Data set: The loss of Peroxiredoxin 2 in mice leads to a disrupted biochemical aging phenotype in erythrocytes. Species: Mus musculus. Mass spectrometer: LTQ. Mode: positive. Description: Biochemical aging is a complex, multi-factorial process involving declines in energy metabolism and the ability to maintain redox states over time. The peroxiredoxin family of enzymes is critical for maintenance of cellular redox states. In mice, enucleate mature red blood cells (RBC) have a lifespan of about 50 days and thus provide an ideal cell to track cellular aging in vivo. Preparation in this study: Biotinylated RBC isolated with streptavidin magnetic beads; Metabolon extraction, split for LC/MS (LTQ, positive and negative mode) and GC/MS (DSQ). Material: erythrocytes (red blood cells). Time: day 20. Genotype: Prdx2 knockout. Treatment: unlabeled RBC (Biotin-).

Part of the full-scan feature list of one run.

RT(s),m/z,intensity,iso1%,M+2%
363,512.2,6.7e4,-,-
363,130.2,6.0e4,-,-
363,835.0,5.8e4,-,-
363,364.3,2.9e4,-,-
363,365.5,2.0e4,-,-
363,663.1,2.0e4,-,-
363,363.2,1.5e4,-,-
363,361.2,1.8e4,-,-
363,138.1,1.6e4,-,-
363,366.3,1.5e4,-,-
363,874.5,2.0e4,-,-
363,477.4,1.6e4,-,-
363,437.9,1.5e4,-,-
363,526.2,1.5e4,-,-
364,720.4,7.4e4,44,-
364,836.5,5.4e4,-,-
364,323.4,2.3e4,-,-
364,984.0,2.2e4,-,-
364,675.7,2.1e4,-,-
364,303.4,2.1e4,-,-
364,652.7,1.5e4,-,-
364,144.2,1.5e4,-,-
364,134.2,1.4e4,-,-
364,700.3,1.3e4,-,-
364,574.0,1.3e4,-,-
364,469.3,1.2e4,-,-
364,133.1,4.6e4,-,-
364,436.4,3.0e4,-,-
364,797.6,2.8e4,-,-
364,722.6,2.4e4,-,-
364,701.5,2.3e4,-,-
364,522.3,2.2e4,-,-
364,529.6,1.3e4,-,-
364,626.7,1.1e4,-,-
365,744.3,5.3e4,49,-
365,385.3,3.2e4,-,-
365,218.1,2.8e4,-,-
365,227.0,1.8e4,-,-
365,650.3,1.8e4,-,-
365,630.1,1.1e4,-,-
365,405.2,2.7e4,-,-
365,874.2,2.6e4,71,-
365,689.3,2.1e4,-,-
365,998.6,1.8e4,-,-
365,868.5,1.7e4,-,-
365,321.2,1.6e4,-,-
365,771.4,1.6e4,-,-
365,725.7,1.5e4,-,-
365,695.3,1.5e4,-,-
366,194.3,5.0e4,-,-
366,449.5,3.4e4,-,-
366,424.5,3.1e4,-,-
366,898.4,2.9e4,-,-
366,247.2,2.9e4,-,-
366,510.7,2.5e4,-,-
366,701.1,2.5e4,-,-
366,343.3,2.4e4,-,-
366,794.1,2.2e4,-,-
366,838.2,2.1e4,-,-
366,459.6,1.7e4,-,-
366,691.4,1.6e4,66,-
366,442.4,1.5e4,-,-
366,238.1,1.5e4,-,-
366,556.3,1.4e4,-,-
366,228.2,1.4e4,-,-
366,277.1,1.3e4,-,-
366,825.1,8.0e4,-,-
366,833.4,7.7e4,58,-
366,468.0,5.8e4,-,-
366,189.1,5.5e4,-,-
366,646.6,4.3e4,-,-
366,425.2,4.3e4,-,-
366,848.1,3.1e4,-,-
366,289.1,2.3e4,-,-
366,539.3,2.3e4,-,-
366,458.2,2.2e4,-,-
366,672.4,2.0e4,-,-
366,507.9,1.9e4,-,-
366,853.6,1.8e4,-,-
366,533.2,1.8e4,-,-
366,320.1,1.8e4,-,-
366,496.7,1.6e4,-,-
366,380.3,1.5e4,-,-
366,319.3,1.4e4,-,-
366,866.1,1.3e4,-,-
366,666.1,1.3e4,-,-
366,137.2,1.2e4,-,-
366,131.2,1.1e4,-,-
366,326.7,7.5e4,-,-
366,431.3,6.0e4,-,-
366,843.7,4.7e4,53,-
366,490.5,3.7e4,-,-
366,450.0,3.6e4,-,-
366,849.3,3.4e4,-,-
366,703.4,2.9e4,-,-
366,846.2,2.8e4,-,-
366,696.3,2.8e4,-,-
366,895.5,2.4e4,-,-
366,718.4,2.4e4,-,-
366,904.9,2.2e4,-,-
366,460.4,2.1e4,-,-
366,578.6,2.0e4,-,-
366,244.3,1.9e4,-,-
366,143.2,1.9e4,-,-
366,708.6,1.7e4,-,-
366,883.1,1.6e4,-,-
366,263.1,1.5e4,-,-
366,379.3,1.5e4,-,-
366,870.9,1.3e4,-,-
367,330.7,9.2e4,-,-
367,738.2,6.9e4,70,-
367,332.7,5.4e4,-,-
367,218.4,4.2e4,-,-
367,896.4,3.6e4,86,-
367,842.7,3.5e4,-,-
367,190.1,3.5e4,-,-
367,838.8,3.1e4,-,-
367,494.8,2.9e4,-,-
367,894.4,2.5e4,-,-
367,381.3,2.4e4,-,-
367,538.3,2.4e4,-,-
367,215.1,2.3e4,-,-
367,387.4,2.2e4,-,-
367,216.1,2.0e4,-,-
367,430.1,1.6e4,-,-
367,252.1,1.2e4,-,-
367,145.2,1.1e4,-,-
367,926.4,1.1e4,-,-
367,495.9,5.0e4,-,-
367,681.2,5.0e4,-,-
367,490.2,3.7e4,-,-
367,320.5,3.6e4,-,-
367,375.3,3.4e4,-,-
367,849.5,3.4e4,-,-
367,345.1,2.6e4,-,-
367,316.2,2.4e4,-,-
367,652.4,2.3e4,-,-
367,438.5,2.0e4,-,-
367,378.4,1.9e4,-,-
367,923.5,1.7e4,-,-
367,706.0,1.7e4,-,-
367,681.6,5.3e4,-,-
367,900.4,2.9e4,51,-
367,334.8,2.6e4,-,-
367,222.3,2.5e4,-,-
367,889.5,2.4e4,-,-
367,265.1,2.3e4,-,-
367,499.3,2.0e4,-,-
367,537.4,1.9e4,-,-
367,522.2,1.6e4,-,-
367,665.4,1.6e4,-,-
367,260.2,1.6e4,-,-
367,464.2,1.4e4,-,-
367,132.2,1.4e4,-,-
368,807.2,8.1e4,-,-
368,329.9,6.3e4,-,-
368,503.2,5.3e4,-,-
368,774.3,4.7e4,46,-
368,659.4,4.5e4,-,-
368,352.4,3.3e4,-,-
368,498.2,3.0e4,-,-
368,753.4,2.2e4,-,-
368,647.6,2.2e4,-,-
368,475.2,2.1e4,-,-
368,862.5,1.8e4,-,-
368,713.1,1.7e4,-,-
368,115.1,1.4e4,-,-
368,867.4,1.4e4,-,-
368,675.3,1.3e4,-,-
368,850.1,5.1e4,-,-
368,802.1,5.0e4,-,-
368,851.7,3.5e4,-,-
368,296.1,3.1e4,-,-
368,251.1,2.9e4,-,-
368,541.3,2.8e4,-,-
368,836.5,2.8e4,-,-
368,283.2,2.5e4,-,-
368,913.8,2.4e4,-,-
368,290.1,2.1e4,-,-
368,734.5,1.8e4,-,-
369,876.5,6.2e4,72,-
369,831.2,5.9e4,-,-
369,887.9,5.3e4,-,-
369,528.3,5.1e4,-,-
369,819.6,4.2e4,-,-
369,504.3,3.1e4,-,-
369,413.7,2.9e4,-,-
369,294.2,2.9e4,-,-
369,638.6,2.5e4,-,-
369,248.1,2.5e4,-,-
369,343.3,2.1e4,-,-
369,457.2,2.1e4,-,-
369,469.5,1.8e4,-,-
369,889.2,4.8e4,-,-
369,219.0,4.4e4,-,-
369,615.4,4.3e4,-,-
369,213.0,3.9e4,-,-
369,428.1,3.9e4,-,-
369,798.6,3.4e4,-,-
369,818.1,3.2e4,-,-
